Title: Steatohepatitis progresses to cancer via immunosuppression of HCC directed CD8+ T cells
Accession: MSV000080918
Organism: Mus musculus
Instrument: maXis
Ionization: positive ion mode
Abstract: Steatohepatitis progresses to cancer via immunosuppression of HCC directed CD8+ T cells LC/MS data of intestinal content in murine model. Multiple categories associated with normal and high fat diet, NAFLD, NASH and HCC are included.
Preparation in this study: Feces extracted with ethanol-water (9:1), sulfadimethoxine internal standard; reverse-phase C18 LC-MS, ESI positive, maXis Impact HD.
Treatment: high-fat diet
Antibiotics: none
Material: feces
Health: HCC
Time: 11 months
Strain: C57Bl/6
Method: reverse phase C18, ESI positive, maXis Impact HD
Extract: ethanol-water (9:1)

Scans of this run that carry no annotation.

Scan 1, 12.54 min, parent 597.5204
79.0532 -> 4; 108.0856 -> 3; 108.9366 -> 4; 201.1686 -> 4; 252.2618 -> 4; 287.2357 -> 3; 289.1776 -> 4; 290.1894 -> 3; 291.1559 -> 5; 303.2394 -> 5; 317.2112 -> 3; 406.1661 -> 5; 584.4826 -> 4; 594.5014 -> 9; 595.3733 -> 5; 595.4467 -> 7; 595.5220 -> 13; 597.5221 -> 100

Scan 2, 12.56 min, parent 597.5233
93.0909 -> 4; 181.1218 -> 3; 192.1092 -> 4; 208.0958 -> 3; 245.1538 -> 3; 272.2028 -> 3; 273.1668 -> 3; 275.1540 -> 4; 275.1757 -> 5; 277.1418 -> 6; 318.2160 -> 3; 318.3260 -> 4; 391.2914 -> 3; 437.2108 -> 4; 594.4965 -> 6; 595.4454 -> 10; 595.4974 -> 20; 597.5204 -> 100

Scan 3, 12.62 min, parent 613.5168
119.0925 -> 6; 186.1279 -> 7; 247.8366 -> 6; 266.2637 -> 5; 303.2097 -> 7; 305.2441 -> 5; 306.2010 -> 6; 325.2198 -> 6; 331.2590 -> 7; 349.9977 -> 6; 409.7699 -> 7; 419.3887 -> 8; 518.6905 -> 7; 571.4852 -> 6; 610.3401 -> 6; 610.4866 -> 9; 611.4955 -> 20; 613.5118 -> 100

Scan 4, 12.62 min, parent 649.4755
119.0862 -> 6; 147.1146 -> 9; 193.1247 -> 6; 252.2700 -> 16; 262.2525 -> 14; 264.2682 -> 100; 265.2710 -> 32; 282.2789 -> 12; 509.4546 -> 7; 612.6046 -> 12; 630.6149 -> 70; 631.6243 -> 31; 632.6254 -> 6; 646.5130 -> 28; 646.5900 -> 9; 647.4323 -> 11; 647.5054 -> 38; 649.4770 -> 99

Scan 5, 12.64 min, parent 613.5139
119.0819 -> 6; 191.1268 -> 6; 205.1952 -> 6; 264.2695 -> 10; 331.2629 -> 8; 374.2333 -> 6; 391.1899 -> 7; 408.2828 -> 6; 460.4061 -> 7; 553.4798 -> 6; 571.5095 -> 6; 572.5014 -> 6; 610.4926 -> 8; 610.5286 -> 11; 610.5755 -> 7; 611.3265 -> 6; 611.5027 -> 19; 613.5186 -> 100

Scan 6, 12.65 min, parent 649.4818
247.1632 -> 8; 252.2673 -> 7; 262.2511 -> 5; 264.2694 -> 79; 265.2733 -> 14; 275.1631 -> 9; 282.2806 -> 17; 317.2536 -> 6; 348.2941 -> 6; 630.5290 -> 6; 630.6182 -> 59; 631.6265 -> 14; 632.6177 -> 10; 646.5054 -> 21; 646.5906 -> 7; 647.4536 -> 13; 647.5186 -> 35; 649.4836 -> 100

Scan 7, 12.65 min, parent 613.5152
177.0989 -> 8; 177.1255 -> 8; 185.0944 -> 8; 189.1710 -> 9; 191.1891 -> 10; 197.1447 -> 7; 218.1405 -> 8; 264.2621 -> 12; 265.2753 -> 7; 267.2236 -> 8; 293.1067 -> 9; 331.2581 -> 9; 473.3943 -> 10; 571.4502 -> 7; 610.4790 -> 10; 611.4232 -> 10; 611.4902 -> 28; 613.5192 -> 100

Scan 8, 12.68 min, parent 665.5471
147.0813 -> 11; 191.1104 -> 9; 307.2590 -> 9; 330.2468 -> 20; 340.2736 -> 10; 347.2852 -> 12; 358.1672 -> 12; 358.2970 -> 9; 449.4942 -> 13; 523.4805 -> 13; 524.4842 -> 9; 583.5538 -> 10; 598.6603 -> 10; 662.4787 -> 9; 662.5302 -> 17; 663.4234 -> 19; 663.5390 -> 36; 665.5453 -> 100

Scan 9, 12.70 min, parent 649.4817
107.0860 -> 6; 252.2736 -> 17; 254.9626 -> 5; 264.2196 -> 5; 264.2694 -> 100; 265.2704 -> 15; 282.2792 -> 15; 283.2843 -> 5; 415.3517 -> 6; 612.6050 -> 5; 616.9603 -> 5; 630.6193 -> 52; 631.6227 -> 33; 632.6260 -> 9; 646.5130 -> 17; 647.4428 -> 17; 647.5134 -> 19; 649.4820 -> 64

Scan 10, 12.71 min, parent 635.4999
195.8060 -> 6; 214.0536 -> 6; 219.2115 -> 11; 263.2342 -> 12; 306.2674 -> 6; 309.2754 -> 13; 328.2365 -> 11; 330.2569 -> 16; 571.5133 -> 12; 615.5065 -> 7; 617.5557 -> 17; 618.5533 -> 10; 632.4423 -> 11; 632.5237 -> 7; 633.1396 -> 8; 633.4532 -> 9; 633.5045 -> 18; 635.5032 -> 100

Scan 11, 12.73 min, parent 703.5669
101.0709 -> 9; 101.0977 -> 4; 107.0873 -> 3; 184.0726 -> 100; 235.1248 -> 8; 249.1444 -> 4; 309.1617 -> 8; 313.2682 -> 4; 339.3057 -> 4; 362.2299 -> 4; 365.2667 -> 5; 377.2028 -> 4; 379.2466 -> 3; 575.4913 -> 3; 699.5277 -> 10; 700.5164 -> 13; 701.5274 -> 31; 703.5707 -> 40

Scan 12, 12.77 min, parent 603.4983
95.0878 -> 10; 109.1038 -> 13; 135.1200 -> 22; 176.1551 -> 11; 181.1266 -> 10; 188.1358 -> 9; 189.1619 -> 10; 203.1761 -> 12; 389.3361 -> 9; 413.3397 -> 16; 585.4894 -> 26; 586.4908 -> 27; 587.4973 -> 24; 588.4963 -> 10; 600.4634 -> 42; 601.4243 -> 18; 601.4843 -> 100; 603.5002 -> 79
